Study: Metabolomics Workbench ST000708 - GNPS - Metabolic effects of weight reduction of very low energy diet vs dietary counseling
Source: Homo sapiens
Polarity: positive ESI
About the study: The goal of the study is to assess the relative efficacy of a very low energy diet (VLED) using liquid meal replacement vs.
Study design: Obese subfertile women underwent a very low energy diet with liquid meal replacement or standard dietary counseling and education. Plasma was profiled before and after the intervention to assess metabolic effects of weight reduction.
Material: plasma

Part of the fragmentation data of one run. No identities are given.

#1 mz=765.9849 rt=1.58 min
strong (>30%): 518.3217
medium (5-30%): 459.2495 765.9832

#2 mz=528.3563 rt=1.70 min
strong (>30%): 469.2880 528.3604
medium (5-30%): 104.1072
weak (<5%): 161.0183 289.2770 313.2745 339.2890 345.2964 387.2893 425.2665 478.2565 478.3275 498.7815 504.3371 510.2893 511.4096

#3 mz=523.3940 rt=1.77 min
strong (>30%): 184.0735 505.3488
medium (5-30%): 104.1073 124.9996 185.0762 340.2950
weak (<5%): 105.1115 521.6978

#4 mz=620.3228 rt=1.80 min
strong (>30%): 184.0734 620.3258
medium (5-30%): 504.2744 560.3000
weak (<5%): 104.1081 321.2144 445.2025 457.2049 501.2319 560.3666

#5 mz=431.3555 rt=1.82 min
strong (>30%): 413.3413 431.3533
medium (5-30%): 189.1641 317.2820 387.3115 395.3331 403.3545 413.3083
weak (<5%): 163.1260 184.0768 359.1851 403.3640

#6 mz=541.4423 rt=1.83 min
strong (>30%): 393.1656 505.4311 506.4232 523.4402 541.4449
medium (5-30%): 104.1069 177.1625 184.0750 219.1726 225.1861 281.2488 345.2853 435.1618 437.1319 437.1821 457.1943 460.4125 469.4128 470.4088 481.1649 481.1834 481.2579 481.3276 487.4252 488.4206 504.3640 524.4112 524.4539 524.4868
weak (<5%): 283.2686 319.2246 523.3383

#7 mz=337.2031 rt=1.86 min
strong (>30%): 170.9949 319.1950
medium (5-30%): 153.0261 156.9792 167.0339 211.0291 241.0773 319.2258 320.2853 335.1487
weak (<5%): 98.9713 193.1076 194.0935 211.1080 254.1444

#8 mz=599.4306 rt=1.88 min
strong (>30%): 319.1955
medium (5-30%): 539.1765
weak (<5%): 470.2271 512.3635

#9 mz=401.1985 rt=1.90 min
strong (>30%): 401.1993
medium (5-30%): 267.1649 280.9391 341.0866 341.1134
weak (<5%): 88.1131 93.0793 236.9449 254.9617 284.2657 296.9543 319.1852 319.2041 341.1666 341.1848 343.1848 383.2897

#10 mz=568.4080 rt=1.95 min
strong (>30%): 510.3529
medium (5-30%): 184.0738 492.3488 568.4064

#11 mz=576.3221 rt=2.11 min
strong (>30%): 88.1127 576.3198
weak (<5%): 411.1729 412.1777 456.1553 456.1746 516.2061 531.2786 541.4503 558.4565 559.3754 574.4997

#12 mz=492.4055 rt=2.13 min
strong (>30%): 251.1984 307.1077 363.1705 419.2298 439.3525 457.3657 475.2925 475.3807
medium (5-30%): 149.1314 167.1012 181.1238 189.1637 215.1842 223.1678 251.0442 251.0638 295.1874 414.3496 415.3551 421.3459 432.2748 433.1486 475.2559
weak (<5%): 149.0924 163.1286 195.1403 307.1369 310.1715 363.2590 369.0173 373.3117

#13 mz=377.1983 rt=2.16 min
strong (>30%): 256.9659 295.1948 377.1980
medium (5-30%): 149.0239 313.2036 336.2265
weak (<5%): 317.0333 319.1680

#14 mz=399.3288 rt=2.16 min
strong (>30%): 279.2201 339.2420
medium (5-30%): 199.0755 280.2220 296.2003 297.2308 299.1531 299.1656 321.2277 339.2815
weak (<5%): 82.9987 339.2276

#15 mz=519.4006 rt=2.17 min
strong (>30%): 519.3976
medium (5-30%): 459.1931
weak (<5%): 123.1111 239.1528 301.1974 313.2786 321.2441 347.2882 355.2611 369.2724 399.1901 459.2187 459.2581 460.2466 501.4016 501.4162

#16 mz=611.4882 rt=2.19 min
strong (>30%): 295.1950 551.4361
medium (5-30%): 576.4739 594.4771
weak (<5%): 558.4405

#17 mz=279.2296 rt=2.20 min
strong (>30%): 98.9758 149.0224 159.0327 201.0448
medium (5-30%): 121.0287 158.9967 173.0513 205.0862 219.0520 219.0924 279.2277
weak (<5%): 67.0577

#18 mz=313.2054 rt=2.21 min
strong (>30%): 91.0559 149.0234 295.1920
medium (5-30%): 149.0441 205.0842 239.0795 277.2048

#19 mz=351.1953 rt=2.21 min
strong (>30%): 310.1683
medium (5-30%): 208.0790 250.1185 268.1804 308.1526 308.1802 334.3043
weak (<5%): 166.0524

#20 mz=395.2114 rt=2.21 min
strong (>30%): 296.1944 313.1674 354.1902
medium (5-30%): 124.9820 141.0353 156.9768 158.9909 173.0122 185.0099 196.1334 257.0941 323.2394 335.1855 372.2133
weak (<5%): 89.0686 127.0163 378.3188

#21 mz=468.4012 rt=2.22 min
strong (>30%): 405.3710 415.3520 433.3684 451.3794 468.4044
medium (5-30%): 161.1275 283.1721 289.2523 321.2880 387.3616 391.3566 397.3412 397.3654 451.2968
weak (<5%): 307.2028 451.3409

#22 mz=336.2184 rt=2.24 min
strong (>30%): 295.1973
medium (5-30%): 167.0274 295.2204

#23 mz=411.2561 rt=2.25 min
strong (>30%): 310.1697
medium (5-30%): 308.1594 327.0745 351.1954 411.2520

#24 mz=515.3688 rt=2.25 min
strong (>30%): 411.1700 515.3713
medium (5-30%): 247.1669 265.1786 273.1832 291.1928 455.1821
weak (<5%): 207.1960 215.1828 395.1250 452.4264 462.3795 497.3306 498.4329

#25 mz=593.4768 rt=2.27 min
strong (>30%): 593.4694
medium (5-30%): 558.4460 558.4728 575.4628
weak (<5%): 95.0885 184.0746 184.0888 261.2212 279.2296 295.2248 297.2415 339.2573 341.2751 389.3544 391.3560 397.3105 401.3388 403.3461 403.3730 404.3658 415.3654 417.3237 473.1773 473.2740 515.3356 529.4624 533.3533 539.4327 540.4520 557.4461 557.4726 575.4250 575.5006 576.4644 576.4986 591.6033

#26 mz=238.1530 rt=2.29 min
strong (>30%): 84.0843 221.1485 238.1544
medium (5-30%): 88.1209 98.9789 109.0524 109.0988 112.0520 113.0338 126.0687 127.0810 137.0679 152.0735 154.1036 155.0833 159.0887 160.0649 165.0984 179.0807 193.1633 196.1212 196.1389 196.1513 221.1019
weak (<5%): 59.0540 136.0462 154.0648 155.0776 196.1092

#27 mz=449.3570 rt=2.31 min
strong (>30%): 449.3593
medium (5-30%): 403.3625 413.3428 431.3224 431.3526
weak (<5%): 59.0632 117.0729 121.0982 157.1054 184.0929 289.2239 377.3268 389.2095 395.3259 403.3361 403.3551

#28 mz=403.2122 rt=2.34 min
strong (>30%): 403.2129
medium (5-30%): 321.2086
weak (<5%): 95.0837 125.0983 149.0216 222.0830 222.8851 318.1948 319.2619 320.1554 320.1784 320.1866 339.2295 343.1388 343.2061 345.2179 345.2368 347.3045 361.1996 367.3286 368.1555 385.3011 385.3514 386.1548 386.2242 386.3323

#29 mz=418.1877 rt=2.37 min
strong (>30%): 336.1868 383.3440
medium (5-30%): 123.0803 229.1789 281.2445 334.1848 336.2211 365.3180 377.2076 401.3091 401.3402
weak (<5%): 197.0829 207.2000

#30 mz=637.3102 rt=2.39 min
strong (>30%): 581.2412 637.3035
medium (5-30%): 525.1798
weak (<5%): 184.0734 337.0255 393.0873 469.1115 521.2728 577.2984
